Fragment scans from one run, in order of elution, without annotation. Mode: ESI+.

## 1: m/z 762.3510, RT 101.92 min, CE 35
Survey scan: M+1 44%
478.672 (13), 497.173 (70), 578.889 (27), 597.034 (33), 687.415 (11), 701.615 (29), 743.558 (36), 745.026 (999)

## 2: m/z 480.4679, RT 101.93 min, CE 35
183.183 (59), 205.036 (52), 224.052 (47), 251.302 (49), 253.063 (59), 255.293 (105), 264.172 (57), 279.842 (49), 281.319 (96), 295.158 (81), 308.306 (108), 322.044 (53), 324.315 (70), 334.184 (48), 335.188 (50), 365.403 (52), 376.150 (55), 377.363 (83), 379.948 (115), 392.405 (132), 395.255 (51), 404.416 (89), 405.440 (53), 406.237 (48), 407.329 (102), 416.703 (51), 418.660 (113), 420.357 (712), 422.366 (264), 423.411 (177), 427.320 (52), 435.897 (51), 444.423 (262), 445.291 (165), 462.502 (999), 463.469 (159)

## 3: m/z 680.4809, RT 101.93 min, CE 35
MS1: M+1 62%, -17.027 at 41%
311.309 (47), 321.184 (58), 325.359 (70), 345.357 (50), 377.380 (53), 391.253 (54), 403.193 (49), 405.393 (54), 411.276 (43), 427.369 (55), 435.258 (51), 449.482 (67), 451.542 (52), 463.470 (70), 465.432 (89), 481.492 (54), 491.219 (77), 493.488 (68), 509.242 (63), 511.396 (49), 523.336 (57), 533.529 (74), 547.032 (43), 551.032 (84), 581.154 (47), 593.306 (241), 607.352 (179), 621.368 (286), 623.278 (83), 624.953 (80), 635.505 (63), 637.683 (41), 645.504 (130), 649.358 (57), 662.981 (87), 663.624 (999)

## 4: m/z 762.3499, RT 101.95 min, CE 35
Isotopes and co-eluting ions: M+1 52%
331.078 (13), 478.689 (16), 497.103 (69), 578.827 (28), 597.057 (25), 701.566 (16), 743.642 (24), 745.024 (999)

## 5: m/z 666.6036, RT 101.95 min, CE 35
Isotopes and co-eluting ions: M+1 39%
251.150 (76), 279.191 (82), 283.302 (111), 311.213 (92), 325.225 (114), 334.980 (155), 337.368 (83), 349.205 (88), 351.385 (76), 365.297 (167), 375.031 (79), 377.324 (73), 405.343 (131), 407.200 (72), 411.214 (79), 421.270 (165), 431.378 (101), 439.161 (118), 463.203 (132), 465.163 (196), 479.183 (116), 495.088 (187), 519.336 (280), 535.404 (198), 537.300 (204), 563.406 (92), 577.164 (88), 579.315 (121), 593.465 (174), 607.498 (355), 613.889 (93), 625.727 (168), 631.828 (97), 635.176 (133), 649.451 (999), 650.362 (187)

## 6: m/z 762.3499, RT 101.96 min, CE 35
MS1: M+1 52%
331.138 (16), 478.778 (13), 479.815 (14), 497.210 (32), 498.048 (53), 598.091 (27), 702.499 (11), 703.457 (29), 705.673 (15), 744.584 (27), 746.034 (999)

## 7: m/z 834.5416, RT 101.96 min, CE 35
261.240 (160), 295.201 (53), 313.355 (470), 317.328 (102), 335.205 (566), 355.139 (109), 357.072 (175), 379.144 (84), 417.448 (61), 429.166 (59), 433.269 (107), 465.193 (175), 466.254 (65), 487.279 (72), 489.978 (71), 538.798 (215), 539.474 (501), 561.432 (348), 573.567 (852), 591.326 (999), 604.347 (54), 657.632 (81), 712.653 (91), 716.932 (59), 717.674 (148), 733.736 (86), 745.335 (120), 762.471 (61), 774.500 (80), 781.359 (118), 788.728 (113), 798.997 (294), 799.615 (372), 815.793 (66), 816.661 (352), 817.386 (897)

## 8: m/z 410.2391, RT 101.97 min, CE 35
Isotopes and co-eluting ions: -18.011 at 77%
136.026 (40), 156.965 (153), 209.134 (70), 235.236 (111), 253.258 (173), 256.265 (75), 265.895 (79), 278.281 (79), 288.260 (83), 291.264 (56), 292.038 (86), 293.158 (48), 308.121 (91), 322.102 (32), 332.393 (44), 338.113 (56), 349.265 (91), 350.393 (40), 352.418 (108), 365.262 (146), 366.371 (32), 382.235 (48), 391.232 (999), 393.455 (36)

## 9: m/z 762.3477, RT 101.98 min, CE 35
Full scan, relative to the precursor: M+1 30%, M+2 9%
331.043 (17), 478.731 (21), 497.088 (85), 579.022 (31), 597.061 (35), 701.520 (13), 743.463 (12), 745.050 (999)

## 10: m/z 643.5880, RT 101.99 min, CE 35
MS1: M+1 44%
301.100 (68), 311.178 (108), 335.380 (157), 337.295 (63), 339.300 (167), 341.309 (77), 349.081 (81), 367.218 (133), 397.271 (68), 415.380 (98), 422.884 (66), 437.161 (73), 459.346 (89), 469.445 (114), 471.279 (70), 475.431 (68), 497.237 (67), 513.413 (162), 515.503 (84), 523.456 (70), 530.149 (66), 539.459 (120), 555.490 (314), 559.645 (78), 569.308 (244), 570.457 (67), 576.133 (75), 581.453 (254), 583.420 (192), 585.379 (274), 597.507 (87), 599.562 (71), 607.669 (150), 611.259 (83), 625.476 (999), 626.353 (124)

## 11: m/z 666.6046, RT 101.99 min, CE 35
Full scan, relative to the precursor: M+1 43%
310.741 (215), 327.326 (214), 361.373 (194), 363.321 (375), 373.250 (178), 375.373 (217), 379.325 (204), 401.432 (172), 419.200 (260), 421.364 (419), 425.401 (243), 434.886 (235), 461.315 (259), 477.489 (354), 479.162 (211), 491.489 (300), 493.333 (197), 495.403 (280), 505.482 (172), 509.357 (161), 521.422 (183), 537.423 (365), 565.450 (238), 566.699 (301), 576.532 (177), 579.336 (392), 593.448 (300), 607.461 (618), 609.561 (200), 611.593 (227), 623.627 (338), 625.619 (794), 631.511 (262), 639.721 (166), 642.388 (178), 649.412 (999)

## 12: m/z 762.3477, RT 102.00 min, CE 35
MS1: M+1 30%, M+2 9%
497.206 (32), 498.190 (51), 579.211 (16), 580.157 (13), 597.365 (19), 598.111 (18), 702.925 (12), 703.676 (15), 744.905 (60), 746.062 (999)

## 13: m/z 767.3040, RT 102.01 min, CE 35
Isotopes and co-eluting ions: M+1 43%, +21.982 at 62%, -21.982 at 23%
371.177 (47), 389.227 (41), 519.263 (22), 537.236 (17), 619.349 (999), 620.466 (213), 679.351 (11), 749.492 (21)

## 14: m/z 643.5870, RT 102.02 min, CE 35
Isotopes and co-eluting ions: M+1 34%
277.260 (99), 278.079 (58), 280.932 (79), 310.824 (102), 325.299 (108), 355.205 (54), 369.157 (98), 370.338 (60), 381.235 (122), 385.333 (110), 395.378 (80), 397.178 (81), 417.194 (57), 441.440 (53), 455.093 (68), 457.325 (112), 467.428 (77), 471.381 (66), 473.529 (73), 491.251 (97), 513.398 (95), 523.442 (72), 527.151 (54), 539.415 (58), 543.522 (111), 555.433 (291), 581.519 (242), 583.501 (345), 585.508 (406), 586.595 (60), 597.585 (165), 598.976 (96), 599.685 (140), 600.746 (83), 607.627 (86), 625.538 (999)

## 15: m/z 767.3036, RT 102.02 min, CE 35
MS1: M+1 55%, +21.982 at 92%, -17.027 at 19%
371.280 (51), 389.235 (30), 519.288 (23), 537.328 (18), 601.399 (15), 619.352 (999), 620.402 (215), 679.180 (13), 731.485 (15), 748.749 (20), 749.445 (20)

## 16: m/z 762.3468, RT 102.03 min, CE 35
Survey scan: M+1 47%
331.114 (17), 351.121 (12), 478.710 (14), 479.805 (24), 497.086 (34), 498.102 (59), 517.402 (10), 533.291 (10), 535.183 (11), 579.850 (33), 597.393 (15), 598.166 (42), 674.439 (15), 702.683 (37), 703.554 (42), 705.513 (18), 745.489 (235), 746.200 (999)

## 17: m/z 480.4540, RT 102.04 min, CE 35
169.097 (72), 181.094 (126), 195.109 (73), 202.850 (69), 263.093 (71), 291.346 (84), 306.072 (103), 326.984 (64), 333.343 (103), 340.266 (77), 350.264 (187), 354.385 (112), 362.706 (97), 364.381 (124), 377.299 (87), 380.283 (118), 392.320 (239), 393.288 (66), 395.200 (93), 406.148 (221), 409.274 (66), 416.980 (67), 418.350 (132), 420.363 (139), 421.011 (147), 423.440 (165), 425.517 (85), 426.343 (111), 429.133 (80), 434.270 (190), 436.310 (66), 444.199 (245), 445.335 (184), 449.204 (217), 462.301 (999), 463.380 (561)

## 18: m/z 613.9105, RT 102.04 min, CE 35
237.167 (89), 255.175 (255), 267.185 (98), 281.273 (150), 309.250 (100), 321.098 (90), 325.128 (116), 349.408 (144), 351.358 (97), 361.068 (106), 367.171 (102), 379.377 (145), 396.237 (100), 399.243 (93), 423.190 (257), 425.294 (92), 465.301 (96), 467.410 (249), 481.304 (218), 483.285 (178), 485.467 (93), 501.707 (121), 504.859 (102), 527.401 (158), 537.353 (123), 539.199 (181), 553.243 (472), 555.535 (309), 564.186 (121), 567.618 (173), 569.485 (129), 578.144 (105), 581.412 (104), 585.650 (124), 595.377 (999), 596.294 (91)

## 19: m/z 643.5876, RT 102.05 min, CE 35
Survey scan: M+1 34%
235.230 (65), 237.121 (70), 267.036 (84), 281.249 (85), 293.181 (53), 299.182 (121), 323.190 (117), 335.369 (164), 339.192 (49), 353.218 (77), 355.073 (90), 381.151 (84), 387.034 (88), 389.130 (82), 397.267 (54), 401.358 (68), 423.245 (142), 427.396 (49), 455.473 (98), 499.275 (67), 513.425 (61), 534.498 (49), 543.363 (88), 553.516 (64), 555.324 (101), 569.172 (158), 571.432 (63), 581.565 (78), 583.449 (316), 585.599 (252), 597.389 (122), 600.561 (105), 607.556 (52), 611.488 (50), 625.485 (999), 626.452 (233)

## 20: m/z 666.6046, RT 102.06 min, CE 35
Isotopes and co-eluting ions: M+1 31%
249.223 (73), 283.227 (85), 291.214 (88), 311.222 (586), 324.916 (99), 361.425 (92), 368.371 (93), 391.413 (78), 422.357 (96), 425.392 (80), 472.682 (108), 473.288 (112), 476.792 (84), 478.872 (86), 494.390 (105), 502.325 (80), 520.313 (97), 531.801 (72), 536.502 (75), 539.396 (101), 545.227 (76), 562.188 (96), 564.372 (180), 565.825 (97), 578.515 (90), 592.545 (169), 593.345 (106), 599.396 (74), 606.455 (493), 608.070 (207), 610.534 (143), 617.607 (122), 620.390 (143), 630.743 (141), 648.403 (999), 649.261 (123)

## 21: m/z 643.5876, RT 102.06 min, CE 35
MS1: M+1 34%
209.014 (89), 238.239 (75), 250.966 (159), 254.253 (63), 261.320 (85), 324.163 (61), 336.399 (87), 337.351 (66), 340.285 (108), 352.339 (90), 367.047 (106), 382.957 (87), 385.273 (117), 389.476 (88), 407.493 (68), 433.789 (65), 453.303 (81), 459.283 (94), 496.460 (65), 531.218 (75), 542.535 (69), 543.423 (61), 555.489 (120), 556.543 (297), 583.555 (97), 584.520 (247), 585.766 (130), 586.736 (263), 587.612 (67), 594.812 (77), 599.818 (87), 600.577 (165), 609.479 (86), 612.811 (112), 626.473 (999), 627.393 (485)

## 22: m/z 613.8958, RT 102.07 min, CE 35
237.137 (119), 255.287 (90), 293.290 (103), 296.260 (153), 305.127 (124), 309.152 (128), 323.228 (114), 325.220 (135), 349.056 (98), 351.310 (114), 383.304 (123), 397.342 (192), 409.316 (94), 411.166 (151), 423.167 (123), 425.444 (109), 441.202 (96), 481.166 (105), 483.347 (250), 485.447 (98), 499.387 (254), 511.234 (92), 513.375 (131), 525.216 (91), 526.921 (216), 539.146 (349), 553.388 (230), 555.470 (222), 560.525 (108), 567.297 (125), 569.367 (125), 570.451 (100), 577.414 (178), 581.425 (121), 595.362 (999), 596.539 (120)

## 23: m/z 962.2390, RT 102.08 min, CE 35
311.062 (303), 343.135 (220), 399.137 (245), 483.082 (427), 490.311 (260), 547.679 (396), 566.515 (355), 595.207 (275), 607.485 (294), 633.433 (341), 647.796 (358), 661.411 (262), 671.568 (460), 675.881 (491), 690.647 (292), 691.379 (207), 735.693 (262), 753.228 (221), 759.364 (327), 777.733 (342), 797.737 (358), 805.212 (202), 828.399 (413), 831.449 (248), 833.787 (203), 855.724 (317), 873.620 (779), 887.640 (326), 899.529 (248), 901.907 (712), 902.754 (520), 913.675 (785), 917.966 (280), 931.514 (429), 943.521 (944), 944.287 (999)

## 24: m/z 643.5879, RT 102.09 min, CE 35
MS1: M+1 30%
240.102 (119), 255.251 (124), 263.066 (128), 336.377 (277), 351.208 (103), 360.270 (117), 382.275 (99), 415.294 (111), 437.343 (157), 457.464 (134), 459.265 (150), 465.184 (99), 470.454 (136), 497.073 (185), 512.237 (230), 513.527 (178), 530.143 (133), 535.482 (143), 546.483 (125), 552.587 (128), 556.763 (500), 557.541 (185), 558.319 (111), 562.801 (111), 563.479 (106), 570.515 (147), 584.441 (210), 586.281 (459), 587.425 (295), 598.668 (178), 600.615 (169), 601.542 (141), 608.526 (122), 612.242 (152), 626.436 (999), 627.584 (396)

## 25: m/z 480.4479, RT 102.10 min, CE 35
138.052 (41), 155.153 (54), 163.055 (100), 165.183 (76), 169.052 (59), 183.110 (43), 205.181 (84), 227.040 (40), 241.975 (59), 243.013 (43), 269.000 (95), 307.158 (58), 315.228 (71), 360.889 (55), 366.389 (82), 374.147 (65), 375.129 (57), 390.417 (42), 392.120 (112), 393.275 (100), 404.793 (55), 417.160 (52), 418.223 (88), 419.341 (86), 420.285 (407), 421.435 (47), 422.326 (123), 423.262 (78), 431.332 (101), 436.265 (55), 437.275 (47), 444.360 (190), 445.306 (108), 450.081 (62), 462.444 (999), 463.218 (260)

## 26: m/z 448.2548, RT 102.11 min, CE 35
161.124 (87), 163.161 (187), 167.155 (97), 177.157 (153), 191.162 (131), 207.111 (97), 213.053 (75), 230.825 (156), 268.945 (100), 271.907 (106), 274.226 (98), 288.149 (111), 307.279 (91), 314.152 (75), 316.388 (136), 320.209 (141), 330.368 (138), 348.391 (165), 349.363 (88), 351.685 (75), 357.403 (118), 360.326 (217), 367.184 (112), 386.471 (245), 388.446 (236), 389.682 (468), 390.395 (412), 395.058 (227), 397.075 (155), 399.136 (239), 402.455 (271), 404.476 (247), 412.361 (292), 413.240 (86), 430.297 (999), 431.090 (634)

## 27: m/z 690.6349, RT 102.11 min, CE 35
362.267 (78), 393.265 (64), 435.489 (68), 448.666 (64), 465.287 (73), 474.657 (88), 488.554 (89), 497.439 (69), 502.524 (91), 504.255 (83), 515.454 (70), 518.478 (152), 542.445 (76), 548.111 (62), 554.676 (76), 559.607 (144), 560.890 (156), 572.078 (74), 574.736 (63), 575.381 (68), 576.435 (150), 590.481 (127), 602.450 (175), 603.125 (74), 630.015 (118), 630.626 (256), 631.702 (131), 632.469 (451), 633.504 (102), 637.212 (95), 644.342 (65), 646.493 (161), 654.957 (313), 655.626 (101), 672.505 (999), 673.588 (105)

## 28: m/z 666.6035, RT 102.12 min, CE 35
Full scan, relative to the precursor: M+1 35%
227.095 (54), 239.292 (53), 310.827 (84), 343.345 (107), 361.417 (74), 376.415 (98), 378.927 (149), 401.265 (60), 451.354 (79), 453.505 (70), 492.398 (71), 518.211 (81), 524.421 (94), 534.115 (134), 535.482 (98), 550.318 (51), 552.497 (61), 554.414 (146), 562.634 (122), 578.566 (126), 585.376 (178), 591.662 (112), 592.342 (168), 594.021 (79), 606.548 (689), 608.611 (113), 609.993 (97), 617.394 (204), 620.717 (93), 623.514 (76), 624.646 (80), 631.284 (245), 635.348 (86), 636.346 (62), 648.522 (999), 649.439 (129)

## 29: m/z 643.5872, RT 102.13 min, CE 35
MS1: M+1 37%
209.240 (65), 217.086 (45), 225.116 (47), 251.072 (56), 311.322 (62), 328.268 (87), 352.393 (81), 356.348 (50), 372.914 (56), 397.214 (49), 398.375 (81), 403.049 (57), 441.535 (86), 454.389 (85), 457.007 (81), 473.452 (126), 483.494 (61), 498.088 (51), 504.430 (71), 514.593 (130), 530.995 (60), 545.392 (150), 555.532 (56), 556.575 (254), 570.207 (133), 577.482 (79), 582.574 (45), 583.442 (118), 584.409 (68), 586.016 (106), 587.382 (47), 590.857 (54), 598.813 (44), 600.570 (121), 626.490 (999), 627.385 (232)

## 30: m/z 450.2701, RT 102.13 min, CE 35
137.016 (130), 138.100 (115), 152.045 (197), 178.940 (106), 190.874 (115), 195.237 (101), 196.895 (135), 210.180 (93), 236.063 (87), 247.139 (208), 264.239 (190), 265.133 (145), 279.224 (123), 280.174 (312), 290.124 (106), 315.118 (137), 318.125 (95), 337.235 (487), 351.113 (178), 360.380 (230), 362.349 (394), 374.046 (86), 376.002 (104), 388.240 (160), 389.652 (119), 390.416 (239), 391.347 (999), 392.408 (481), 404.428 (189), 406.322 (173), 414.235 (262), 420.301 (89), 421.354 (163), 422.323 (127), 432.310 (984), 433.179 (392)

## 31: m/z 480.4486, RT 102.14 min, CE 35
159.181 (81), 179.089 (78), 181.075 (69), 202.920 (64), 205.011 (71), 231.022 (83), 262.090 (79), 281.232 (73), 305.099 (62), 307.325 (111), 315.312 (74), 348.125 (95), 353.234 (152), 362.343 (102), 364.223 (97), 365.078 (81), 366.342 (128), 369.411 (83), 377.442 (111), 379.193 (143), 391.297 (63), 392.266 (305), 406.427 (206), 418.403 (93), 419.441 (65), 422.333 (222), 423.457 (150), 434.372 (245), 435.263 (59), 436.180 (118), 438.137 (77), 444.424 (205), 445.057 (96), 445.676 (83), 462.236 (999), 463.155 (532)

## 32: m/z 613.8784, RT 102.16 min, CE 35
193.160 (85), 281.055 (85), 293.287 (163), 308.875 (183), 333.221 (89), 351.246 (141), 353.161 (86), 367.020 (195), 383.105 (166), 409.242 (91), 411.293 (184), 413.446 (92), 417.376 (86), 425.270 (103), 427.267 (86), 437.532 (117), 441.254 (146), 465.450 (165), 469.499 (87), 482.959 (112), 483.576 (130), 493.357 (92), 499.370 (234), 510.314 (118), 525.387 (438), 539.240 (296), 552.828 (168), 553.460 (265), 554.921 (123), 555.559 (211), 567.330 (152), 569.596 (183), 581.411 (153), 586.745 (147), 595.500 (999), 596.390 (265)

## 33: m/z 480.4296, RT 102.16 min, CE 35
169.080 (75), 177.015 (94), 211.144 (61), 228.239 (54), 264.273 (57), 292.141 (56), 311.029 (72), 318.669 (89), 319.337 (68), 322.137 (165), 334.236 (95), 335.349 (58), 336.117 (92), 337.186 (64), 349.852 (52), 362.286 (95), 366.429 (56), 374.364 (65), 375.283 (60), 379.395 (98), 392.369 (203), 393.263 (145), 406.257 (113), 419.262 (96), 420.301 (343), 421.099 (95), 422.306 (289), 423.292 (133), 424.390 (64), 432.486 (75), 434.459 (228), 444.959 (160), 449.437 (68), 452.689 (60), 462.455 (999), 463.278 (582)

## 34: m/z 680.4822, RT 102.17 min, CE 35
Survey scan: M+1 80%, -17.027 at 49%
322.170 (29), 322.959 (20), 328.147 (20), 335.073 (21), 338.342 (23), 347.309 (17), 348.290 (17), 351.021 (20), 376.284 (23), 404.252 (19), 410.044 (19), 421.162 (31), 475.249 (27), 490.713 (22), 492.378 (21), 494.463 (47), 522.876 (17), 534.458 (23), 549.436 (18), 550.417 (43), 551.254 (26), 564.531 (27), 566.332 (24), 585.040 (21), 590.819 (43), 594.154 (20), 604.280 (28), 606.453 (237), 613.194 (32), 619.441 (26), 620.369 (86), 623.293 (20), 624.332 (114), 631.361 (38), 645.256 (23), 662.291 (999)

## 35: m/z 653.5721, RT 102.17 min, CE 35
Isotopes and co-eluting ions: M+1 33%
201.126 (160), 209.031 (92), 228.954 (138), 262.862 (82), 313.207 (90), 323.146 (114), 333.271 (208), 345.284 (118), 351.318 (117), 355.438 (113), 363.276 (128), 367.354 (87), 369.258 (176), 371.237 (85), 378.845 (80), 381.368 (121), 383.373 (999), 389.195 (175), 391.462 (153), 401.080 (317), 405.472 (177), 406.675 (147), 435.408 (80), 439.300 (161), 463.313 (78), 465.145 (88), 521.470 (120), 565.453 (104), 575.322 (82), 579.318 (99), 586.537 (75), 593.372 (509), 595.481 (211), 609.329 (175), 635.465 (891), 636.447 (88)

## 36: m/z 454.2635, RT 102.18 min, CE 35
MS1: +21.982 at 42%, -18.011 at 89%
192.919 (127), 251.102 (58), 258.317 (65), 268.307 (70), 269.322 (106), 278.032 (87), 280.071 (99), 293.249 (69), 295.252 (109), 306.172 (119), 309.172 (105), 313.126 (74), 322.230 (111), 332.338 (74), 333.087 (121), 348.421 (69), 365.385 (67), 366.263 (158), 369.381 (59), 380.144 (385), 382.162 (145), 386.905 (77), 391.076 (60), 392.440 (109), 393.141 (62), 394.272 (91), 396.233 (249), 405.338 (64), 408.301 (76), 409.153 (76), 410.179 (69), 412.472 (120), 423.169 (184), 427.106 (74), 436.188 (999), 437.143 (92)

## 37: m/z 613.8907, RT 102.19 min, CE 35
220.985 (158), 267.156 (158), 283.124 (153), 309.323 (158), 325.197 (202), 335.296 (162), 339.073 (178), 343.305 (169), 353.210 (159), 365.099 (216), 367.281 (201), 369.218 (293), 371.309 (179), 379.188 (124), 385.233 (125), 425.306 (194), 453.396 (152), 459.404 (165), 465.388 (186), 467.495 (137), 478.038 (127), 481.205 (420), 483.264 (251), 493.454 (124), 497.392 (313), 508.163 (124), 511.337 (179), 518.527 (126), 527.365 (122), 539.204 (144), 553.308 (999), 554.298 (171), 555.418 (336), 577.351 (171), 595.436 (793), 596.473 (351)

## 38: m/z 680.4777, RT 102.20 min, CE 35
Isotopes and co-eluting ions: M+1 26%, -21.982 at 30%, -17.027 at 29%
305.361 (35), 311.109 (28), 334.380 (23), 337.331 (30), 347.258 (20), 350.149 (26), 380.338 (27), 393.125 (35), 420.034 (35), 426.498 (24), 438.218 (27), 447.429 (47), 451.017 (21), 506.281 (36), 514.522 (19), 534.325 (50), 535.546 (24), 550.191 (44), 552.437 (39), 555.640 (20), 592.391 (85), 599.211 (19), 605.331 (34), 606.550 (187), 608.401 (118), 613.502 (42), 617.555 (29), 620.322 (150), 622.504 (42), 624.160 (184), 634.320 (65), 648.391 (25), 649.068 (32), 661.805 (215), 662.448 (999), 663.449 (71)

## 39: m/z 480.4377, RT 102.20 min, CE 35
164.946 (85), 179.031 (62), 195.023 (66), 205.091 (57), 232.077 (76), 235.136 (56), 250.961 (60), 307.195 (73), 308.136 (64), 309.248 (70), 311.078 (85), 339.324 (47), 347.304 (114), 350.098 (79), 353.188 (57), 364.180 (130), 366.390 (62), 379.380 (72), 380.235 (67), 381.232 (87), 391.261 (61), 392.339 (147), 402.214 (56), 418.393 (68), 420.172 (425), 421.310 (64), 422.352 (164), 423.179 (77), 427.233 (75), 434.427 (52), 435.689 (58), 445.013 (169), 448.825 (90), 462.372 (999), 463.234 (382), 464.349 (60)

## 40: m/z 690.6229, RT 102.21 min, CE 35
255.056 (84), 355.152 (189), 373.262 (113), 392.274 (71), 403.317 (79), 432.994 (97), 435.958 (112), 498.410 (113), 499.593 (82), 516.116 (192), 523.276 (128), 530.377 (78), 532.647 (124), 537.580 (175), 558.390 (139), 572.464 (116), 576.417 (75), 580.943 (78), 588.455 (99), 589.909 (193), 601.877 (198), 602.729 (236), 603.542 (105), 616.361 (86), 618.530 (72), 627.459 (110), 628.632 (158), 630.263 (898), 631.408 (164), 632.706 (264), 633.706 (187), 645.367 (98), 646.541 (400), 654.935 (323), 672.633 (999), 673.509 (169)

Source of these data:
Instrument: LTQ-FT (Thermo Fisher Scientific)
This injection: blank or medium control
Title: LC-MS analysis of parsley
